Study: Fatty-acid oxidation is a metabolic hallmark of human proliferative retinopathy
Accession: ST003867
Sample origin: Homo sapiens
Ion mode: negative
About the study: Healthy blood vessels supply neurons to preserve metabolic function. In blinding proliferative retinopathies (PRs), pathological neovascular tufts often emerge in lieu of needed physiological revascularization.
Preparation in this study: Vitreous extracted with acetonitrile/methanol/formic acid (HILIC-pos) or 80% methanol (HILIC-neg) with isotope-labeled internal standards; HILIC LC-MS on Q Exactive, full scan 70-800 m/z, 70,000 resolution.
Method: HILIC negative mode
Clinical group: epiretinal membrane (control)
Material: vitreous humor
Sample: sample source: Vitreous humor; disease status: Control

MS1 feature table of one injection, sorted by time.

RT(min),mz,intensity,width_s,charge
1.32,195.088,2.5e5,10,-
1.33,83.014,3.3e5,1,-
1.33,101.934,2.2e5,22,-
1.33,128.055,6.5e5,10,-
1.33,125.036,5.6e5,22,-
1.33,163.007,3.6e5,3,-
1.33,178.087,2.1e5,28,-
1.33,173.046,1.9e5,7,-
1.33,283.957,1.7e5,8,-
1.34,75.009,1.3e6,2,-
1.34,109.996,7.8e5,3,-
1.34,209.073,1.7e5,5,-
1.34,281.055,5.9e5,11,-
1.34,175.036,3.1e5,8,-
1.34,212.059,1.9e5,10,-
1.34,78.967,1.9e5,1,-
1.34,174.041,1.8e5,5,-
1.35,165.077,1.3e6,15,-
1.35,113.055,7.7e5,13,-
1.35,227.068,4.8e5,10,-
1.35,283.051,2.3e5,12,-
1.35,135.066,6.0e5,11,-
1.35,321.102,3.2e5,17,-
1.35,137.036,2.1e5,21,-
1.35,124.012,2.0e5,4,-
1.36,121.051,1.6e6,4,1
1.36,75.009,1.3e6,3,-
1.36,71.014,9.1e5,4,-
1.36,175.036,2.4e5,9,-
1.36,247.062,1.9e5,3,-
1.36,103.040,1.5e5,10,-
1.36,83.014,4.1e5,3,-
1.36,224.027,3.1e5,14,-
1.36,267.108,1.9e5,11,-
1.37,85.029,6.2e5,12,-
1.37,163.007,4.8e5,3,-
1.37,163.054,4.3e5,3,-
1.37,225.025,2.8e5,18,-
1.37,293.055,2.0e5,12,-
1.37,129.031,1.6e5,8,-
1.37,121.051,1.9e6,7,-
1.37,246.081,2.9e5,12,-
1.37,145.051,2.7e5,14,-
1.37,305.099,2.1e5,3,-
1.38,339.112,9.5e5,17,-
1.38,78.967,2.0e5,2,-
1.38,193.072,1.9e5,5,-
1.38,239.060,1.7e5,1,-
1.38,287.028,2.0e5,16,-
1.39,163.054,4.8e5,6,-
1.39,113.049,2.1e5,12,-
1.39,181.018,1.7e5,6,-
1.39,176.976,1.7e5,6,-
1.40,71.014,8.7e5,3,-
1.40,83.014,3.3e5,1,-
1.40,308.074,2.1e5,13,-
1.41,199.038,1.7e6,15,-
1.41,165.065,6.6e5,16,-
1.41,265.075,2.8e5,16,-
1.41,210.070,2.7e5,14,1
1.41,253.093,2.1e5,12,-
1.41,389.149,1.6e5,4,-
1.42,147.030,6.3e5,14,-
1.42,121.030,2.1e5,93,-
1.42,86.000,1.5e5,3,-
1.42,129.019,5.3e5,3,1
1.42,83.014,3.6e5,2,-
1.42,212.061,3.4e5,2,-
1.42,315.021,1.5e5,7,-
1.42,241.039,6.4e5,17,-
1.42,224.032,4.1e5,17,-
1.43,257.078,8.7e5,14,-
1.44,258.056,1.7e5,7,-
1.44,201.035,5.7e5,14,1
1.44,301.006,4.1e5,15,-
1.44,163.007,3.6e5,7,-
1.45,353.128,7.0e5,17,-
1.45,285.119,2.8e5,10,-
1.45,371.138,4.9e5,15,-
1.45,212.092,1.8e5,6,-
1.46,83.014,2.6e5,2,-
1.46,143.046,2.0e5,17,-
1.46,234.158,1.9e5,7,-
1.47,328.133,1.9e6,14,1
1.47,163.056,3.8e5,3,-
1.47,283.078,2.5e5,14,-
1.47,141.001,1.8e5,11,-
1.48,143.035,3.5e5,15,-
1.48,146.966,2.8e5,30,-
1.48,295.957,2.0e5,9,-
1.48,123.012,1.4e6,2,1
1.49,131.035,7.8e5,10,-
1.49,212.065,9.0e5,30,-
1.49,245.064,7.5e5,16,-
1.49,163.054,4.3e5,6,-
1.49,83.014,2.6e5,3,-
1.49,233.155,9.3e5,8,-
1.49,267.046,2.0e5,12,-
1.49,141.001,1.7e5,3,-
1.49,239.078,1.5e5,3,-
1.50,176.043,1.1e6,6,-
1.50,143.035,5.9e5,2,-
1.50,222.098,1.7e5,9,-
1.51,175.051,1.7e5,3,-
1.51,125.024,1.6e5,2,-
1.52,163.055,4.1e5,7,-
1.52,153.017,2.4e5,2,-
1.52,119.035,7.7e5,4,-
1.52,185.043,6.7e5,14,-
1.53,100.934,1.2e6,2,-
1.53,256.059,6.2e5,19,-
1.53,231.049,1.9e5,10,-
1.53,175.036,1.7e5,4,-
1.53,83.014,2.2e5,2,-
1.53,141.001,2.0e5,3,-
1.54,76.970,9.6e5,3,-
1.54,153.017,3.0e5,1,-
1.54,212.061,3.3e5,8,-
1.55,264.160,6.4e5,8,1
1.55,114.028,2.1e5,3,-
1.55,125.024,2.0e5,2,-
1.55,233.078,1.9e5,15,-
1.56,213.075,6.0e5,2,-
1.56,142.066,2.9e5,17,1
1.57,212.089,6.3e5,10,-
1.57,143.021,1.8e5,6,-
1.58,131.035,1.1e6,2,-
1.58,153.017,4.6e5,2,-
1.58,83.014,3.2e5,3,-
1.58,114.028,2.9e5,1,-
1.58,195.051,1.7e5,4,-
1.58,76.970,9.1e5,2,-
1.59,137.036,3.0e5,20,-
1.59,186.056,5.8e5,16,-
1.59,100.040,1.7e5,14,-
1.60,85.029,8.6e5,6,-
1.60,212.086,8.3e5,38,1
1.60,212.061,3.5e5,4,-
1.60,141.001,2.1e5,5,-
1.60,175.051,1.6e5,5,-
1.60,212.092,2.1e5,12,-
1.60,114.028,2.5e5,2,-
1.61,152.065,6.0e5,15,-
1.61,76.970,1.1e6,7,-
1.61,220.083,2.3e5,15,-
1.62,119.035,1.5e6,6,-
1.63,123.012,1.4e6,4,-
1.63,95.014,4.7e5,5,-
1.63,211.082,2.0e5,14,-
1.63,114.028,3.1e5,2,-
1.63,131.035,1.3e6,4,-
1.63,90.986,8.3e5,1,-
1.64,123.012,1.3e6,4,-
1.65,130.944,7.4e5,48,-
1.65,172.958,1.8e6,2,-
1.65,90.986,9.7e5,8,-
1.66,100.934,1.1e6,4,-
1.66,83.014,2.9e5,3,-
1.66,112.023,2.0e5,10,-
1.66,141.001,2.0e5,4,-
1.66,212.065,9.1e5,39,-
1.67,193.018,1.6e5,4,-
1.67,85.029,1.4e6,3,-
1.67,302.045,4.1e5,11,-
1.67,222.135,2.5e5,16,-
1.68,83.014,2.6e5,2,-
1.68,158.912,2.7e5,31,-
1.69,87.009,8.1e5,7,-
1.69,214.082,5.7e5,46,-
1.69,303.084,3.1e5,10,-
1.69,110.025,2.5e5,8,-
1.70,306.058,8.3e5,12,1
1.70,244.066,9.8e5,11,-
1.70,200.057,3.2e5,10,1
1.70,325.066,1.6e5,6,-
1.70,102.028,2.0e5,11,-
1.71,279.039,1.8e6,12,1
1.71,85.029,1.6e6,2,-
1.71,423.126,3.4e5,8,-
1.71,100.934,1.2e6,3,-
1.71,87.009,9.2e5,2,-
1.71,148.991,4.2e5,11,1
1.71,83.014,3.1e5,2,-
1.71,110.025,1.9e5,5,-
1.72,123.012,1.2e6,4,-
1.72,213.075,5.4e5,4,-
1.73,238.039,2.9e5,14,-
1.73,141.019,2.3e5,2,-
1.74,141.001,1.9e5,11,-
1.74,181.080,1.5e5,6,-
1.74,130.944,8.1e5,7,-
1.75,125.024,6.7e5,8,-
1.76,83.014,4.1e5,3,-
1.76,179.048,2.2e5,6,-
1.77,100.934,1.5e6,3,-
1.77,212.067,8.8e5,13,-
1.77,138.020,1.6e5,13,-
1.77,212.086,8.0e5,40,-
1.78,212.062,3.1e5,4,-
1.78,125.024,6.0e5,1,-
1.79,153.017,9.9e5,32,-
1.79,127.001,7.1e5,25,-
1.79,83.014,4.4e5,2,-
1.79,100.934,1.3e6,1,-
1.80,217.048,1.1e6,14,-
1.80,123.012,1.0e6,2,-
1.80,219.046,4.4e5,13,-
1.80,182.075,1.8e6,17,-
1.80,181.081,1.9e5,2,-
1.80,361.136,1.9e5,7,-
1.81,95.014,1.2e6,6,-
1.81,107.035,7.3e5,6,-
1.81,155.002,4.5e5,23,-
1.81,89.022,2.1e5,2,-
1.82,84.009,2.2e5,5,-
1.82,95.014,1.3e6,1,-
1.82,114.028,9.7e5,3,-
1.82,369.121,5.9e5,11,-
1.83,125.024,9.4e5,3,-
1.83,83.014,6.7e5,3,-
1.83,245.044,2.4e5,10,-
1.84,123.012,9.3e5,2,-
1.84,107.035,7.2e5,2,-
1.84,264.160,2.5e5,6,-
1.84,183.076,4.0e5,14,-
1.84,212.059,1.7e5,2,-
1.85,95.014,1.5e6,2,-
1.85,83.014,6.2e5,1,-
1.87,212.061,2.8e5,2,-
1.87,164.058,2.2e5,6,-
1.88,95.014,1.8e6,2,-
1.88,143.021,1.6e5,4,-
1.88,83.014,9.1e5,2,1
1.88,223.020,4.1e5,29,-
1.88,181.080,2.1e5,10,-
1.88,242.078,1.6e5,2,-
1.89,181.063,1.6e5,12,-
1.90,171.028,2.7e5,16,-
1.90,113.020,2.1e5,2,-
1.90,119.031,1.7e5,3,-
1.91,213.075,4.9e5,2,-
1.91,255.144,2.1e5,13,-
1.91,243.055,1.8e5,3,-
1.92,83.014,1.1e6,2,-
1.92,100.934,1.5e6,18,-
1.92,130.087,2.0e5,7,-
1.92,212.092,1.7e5,6,-
1.93,321.081,4.5e5,14,-
1.93,463.328,2.9e5,11,-
1.93,113.020,2.2e5,2,-
1.94,107.035,1.6e6,5,-
1.94,118.981,3.4e5,8,-
1.94,242.078,2.6e5,6,-
1.94,403.072,1.6e5,2,-
1.94,179.045,3.2e5,8,-
1.94,385.070,2.2e5,1,-
1.94,103.004,2.1e5,1,-
1.95,435.297,2.6e5,7,-
1.95,163.113,2.2e5,10,-
1.96,179.048,8.7e5,4,-
1.96,228.160,1.8e5,6,-
1.96,105.019,4.3e5,18,-
1.96,113.020,2.6e5,2,-
1.96,119.030,2.3e5,4,-
1.96,71.012,1.7e5,6,-
1.96,143.029,1.7e5,3,-
1.96,79.650,2.9e5,15,-
1.97,72.993,2.6e5,12,-
1.97,102.028,1.3e6,14,-
1.97,115.040,7.8e5,16,-
1.98,115.029,3.1e5,11,-
1.98,113.028,2.7e5,11,-
1.98,217.038,1.8e5,11,-
1.98,385.071,1.8e5,2,-
1.98,148.991,6.1e5,22,-
1.98,443.087,1.7e5,2,-
1.99,153.188,2.5e5,13,-
1.99,88.004,1.5e5,2,-
1.99,120.038,1.5e6,14,-
1.99,201.038,5.3e5,17,-
1.99,517.160,2.8e5,8,-
1.99,366.109,1.9e6,16,-
1.99,83.014,1.5e6,10,-
1.99,360.123,1.3e6,13,1
1.99,269.088,8.9e5,21,-
1.99,403.082,3.3e5,3,-
1.99,163.050,3.3e5,11,-
1.99,369.111,2.5e5,7,-
2.00,225.062,1.4e6,14,-
2.00,105.019,4.7e5,14,-
2.00,150.049,4.0e5,13,1
2.00,75.009,3.8e5,18,-
2.00,100.156,2.8e5,14,-
2.00,126.028,1.9e5,3,-
2.00,73.029,1.2e6,15,-
2.00,87.045,6.1e5,12,-
2.00,81.035,3.3e5,12,-
2.00,265.148,2.6e5,13,-
2.01,384.069,9.8e5,11,-
2.01,121.039,3.6e5,12,-
2.01,211.082,2.2e5,12,-
2.01,381.102,2.0e5,7,-
2.01,72.017,8.9e5,10,-
2.01,261.059,7.8e5,19,-
2.01,563.130,7.7e5,9,1
2.01,242.176,5.6e5,16,-
2.01,221.067,5.2e5,12,-
2.01,479.053,2.4e5,9,-
2.01,117.019,1.8e5,2,-
2.02,132.038,5.6e5,13,1
2.02,299.099,5.2e5,14,-
2.02,101.028,2.6e5,3,-
2.02,217.036,2.1e5,18,-
2.02,385.061,2.0e5,5,-
2.02,161.039,2.0e5,3,-
2.02,99.749,1.6e5,5,-
2.02,144.038,1.3e6,6,1
2.03,179.064,1.0e6,14,-
2.03,99.045,5.1e5,14,-
2.03,277.051,3.7e5,8,-
2.03,73.018,2.0e5,3,-
2.03,156.991,1.9e5,5,-
2.03,228.160,1.8e5,3,-
2.03,143.041,1.7e5,6,-
2.03,179.042,2.0e5,2,-
2.03,162.049,1.8e6,14,-
2.03,97.029,7.1e5,15,-
2.03,96.017,2.6e5,3,-
2.03,264.072,1.7e5,2,-
2.03,714.365,1.6e5,11,-
2.04,221.012,4.5e5,19,-
2.04,101.021,2.4e5,2,-
2.04,84.009,2.2e5,15,-
2.04,101.934,2.1e5,3,-
2.04,264.160,2.0e5,8,-
2.05,239.023,5.3e5,16,-
2.05,99.009,3.1e5,7,-
2.05,205.160,2.3e5,42,-
2.05,103.029,2.3e5,8,-
2.05,298.990,2.9e5,23,-
2.05,302.073,2.7e5,21,-
2.05,309.171,2.6e5,12,-
2.05,403.072,1.8e5,4,-
2.05,161.039,1.6e5,1,-
2.06,212.089,2.7e5,7,-
2.07,179.071,1.6e5,3,-
2.07,194.082,7.4e5,13,-
2.07,157.037,3.1e5,6,-
2.07,113.021,2.1e5,6,-
2.07,161.039,1.6e5,3,-
2.08,242.052,1.8e6,29,-
2.08,179.049,5.6e5,4,-
2.08,293.176,3.3e5,4,-
2.08,113.029,2.3e5,3,-
2.08,212.058,1.7e5,3,-
2.08,211.065,1.7e5,3,-
2.08,275.054,8.8e5,19,1
2.08,325.185,1.7e5,5,-
2.08,311.169,1.7e5,3,-
2.08,311.098,1.5e5,1,-
2.09,119.040,1.9e5,3,-
2.09,89.022,3.0e5,3,-
2.11,94.981,1.5e6,16,-
2.11,179.050,3.7e5,2,-
2.11,212.092,1.7e5,2,-
2.16,175.035,1.8e5,3,-
2.16,100.934,1.0e6,2,-
2.17,212.061,3.4e5,8,-
2.18,175.036,1.9e5,3,-
2.19,73.029,2.2e5,8,-
2.20,123.012,8.3e5,3,-
2.21,100.934,1.0e6,3,-
2.21,153.031,8.9e5,9,-
2.21,127.001,6.8e5,7,-
2.21,182.979,1.5e5,14,-
2.21,101.024,1.8e6,3,-
2.21,71.014,1.2e6,4,-
2.21,156.013,1.1e6,35,-
2.21,119.017,8.3e5,5,-
2.21,241.093,5.6e5,9,-
2.21,175.037,2.6e5,2,-
2.22,175.051,2.6e5,6,-
2.22,141.020,2.6e5,2,-
2.23,76.970,1.5e6,2,-
2.25,119.017,8.8e5,3,-
2.25,188.971,7.0e5,29,-
2.25,113.025,1.3e6,2,1
2.25,213.075,4.3e5,3,-
2.25,341.109,2.3e5,9,-
2.25,299.063,5.3e5,29,-
2.26,187.973,9.8e5,29,-
2.26,123.012,9.1e5,8,-
2.26,109.996,2.8e5,20,-
2.26,233.924,1.5e5,16,-
2.26,100.934,9.2e5,3,-
2.27,286.047,1.6e5,15,-
2.28,101.024,1.0e6,4,-
2.28,128.072,2.4e5,8,-
2.28,257.046,3.6e5,17,-
2.29,212.061,2.5e5,3,-
